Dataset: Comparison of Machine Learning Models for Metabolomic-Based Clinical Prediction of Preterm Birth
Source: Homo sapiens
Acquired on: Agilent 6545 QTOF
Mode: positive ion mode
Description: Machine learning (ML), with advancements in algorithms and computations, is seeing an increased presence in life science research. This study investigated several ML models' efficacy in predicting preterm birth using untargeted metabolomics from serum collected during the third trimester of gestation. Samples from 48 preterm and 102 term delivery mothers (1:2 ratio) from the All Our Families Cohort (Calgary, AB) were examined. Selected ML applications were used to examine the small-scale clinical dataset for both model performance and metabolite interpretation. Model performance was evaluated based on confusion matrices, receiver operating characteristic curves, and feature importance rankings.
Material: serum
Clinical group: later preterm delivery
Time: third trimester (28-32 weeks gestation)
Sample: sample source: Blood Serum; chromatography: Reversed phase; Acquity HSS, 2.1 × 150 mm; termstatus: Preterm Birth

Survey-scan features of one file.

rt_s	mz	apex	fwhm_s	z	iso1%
606	457.306	1.1e3	13	-	-
606	467.260	3.9e3	6	1	23
606	913.604	1.4e3	9	1	45
606	597.280	5.4e2	7	-	-
606	297.146	2.1e3	7	2	35
606	587.311	6.9e2	5	-	-
606	526.303	5.8e2	6	-	-
607	603.298	1.3e3	6	-	-
607	524.299	1.1e3	4	2	55
607	298.145	9.6e2	5	-	-
607	295.644	8.7e2	6	-	-
607	576.279	8.5e2	5	-	-
607	962.591	7.5e2	3	1	50
607	763.479	7.0e2	3	-	-
607	523.298	6.0e2	5	-	-
607	991.669	2.8e3	3	1	50
607	765.987	2.0e3	3	2	69
607	534.293	1.2e3	4	1	29
607	586.308	2.4e3	5	-	-
607	580.291	1.3e3	7	-	-
608	296.146	8.9e2	6	-	-
608	276.633	6.1e2	6	-	-
608	762.977	5.7e2	4	-	-
608	574.379	7.0e2	13	2	73
609	445.312	8.6e2	8	-	-
609	595.256	6.3e2	7	-	-
609	267.172	2.2e3	4	-	-
609	724.458	7.6e2	11	-	-
609	582.893	2.4e3	13	1	25
609	292.654	1.2e3	7	2	40
609	312.229	5.4e2	4	-	-
610	98.984	8.5e2	5	-	-
610	490.635	1.0e3	13	3	72
611	443.807	2.9e3	11	-	-
611	583.394	1.4e3	13	-	-
611	724.958	5.8e2	16	-	-
611	630.477	9.8e2	10	1	39
611	869.579	2.1e3	11	1	46
612	585.872	3.0e3	14	2	40
612	474.306	6.9e2	13	-	-
612	699.965	5.9e2	13	2	85
612	369.098	9.3e2	3	-	-
612	365.192	6.8e2	5	-	-
613	702.443	1.1e3	13	-	-
613	321.240	6.6e2	9	-	-
613	488.983	5.5e2	15	-	-
613	475.959	1.2e3	13	3	75
613	371.096	6.8e2	4	-	-
614	446.786	3.9e3	11	2	27
614	552.364	1.1e3	12	-	-
614	435.293	8.8e2	12	-	-
614	444.308	1.5e3	12	-	-
614	702.945	8.0e2	13	-	-
614	544.336	1.2e3	6	1	27
615	522.354	3.3e3	5	-	-
615	560.880	3.0e3	11	2	59
615	319.223	2.2e3	5	-	-
615	280.654	9.9e2	6	2	32
616	563.859	4.2e3	12	1	10
616	345.166	1.2e3	4	-	-
616	681.434	5.8e2	10	-	-
616	561.883	6.8e2	12	-	-
617	287.198	6.7e2	5	-	-
617	680.431	2.0e3	12	2	65
617	677.953	9.2e2	13	-	-
617	91.007	8.7e2	96	-	-
617	542.348	1.7e3	12	-	-
617	539.869	6.7e2	11	-	-
618	825.553	3.0e3	11	-	-
618	204.138	1.3e3	3	-	-
618	461.284	1.2e3	11	-	-
618	422.295	1.0e3	9	2	31
618	413.280	6.9e2	13	-	-
618	530.353	1.1e3	12	2	55
618	820.596	6.8e2	12	-	-
618	89.008	5.6e2	51	-	-
619	539.333	7.7e2	13	-	-
619	446.608	8.5e2	11	-	-
619	678.454	6.7e2	14	-	-
619	538.867	3.6e3	11	-	-
619	421.793	2.2e3	12	-	-
619	826.556	1.2e3	11	-	-
619	586.451	7.4e2	9	-	-
620	461.618	8.4e2	12	-	-
620	539.667	7.7e2	10	-	-
620	655.939	1.3e3	14	-	-
620	480.307	2.4e3	4	1	22
620	539.368	2.0e3	12	-	-
620	502.289	8.9e2	3	-	-
621	178.088	3.7e3	3	2	19
621	658.418	3.0e3	13	-	-
621	438.297	1.2e3	4	1	25
621	656.441	9.2e2	14	-	-
621	198.601	9.2e2	4	-	-
622	399.174	1.5e3	4	1	25
622	795.541	8.2e2	10	1	47
622	224.092	8.0e2	4	-	-
622	291.161	6.9e2	3	-	-
622	393.157	9.2e2	4	-	-
622	347.182	9.0e2	4	-	-
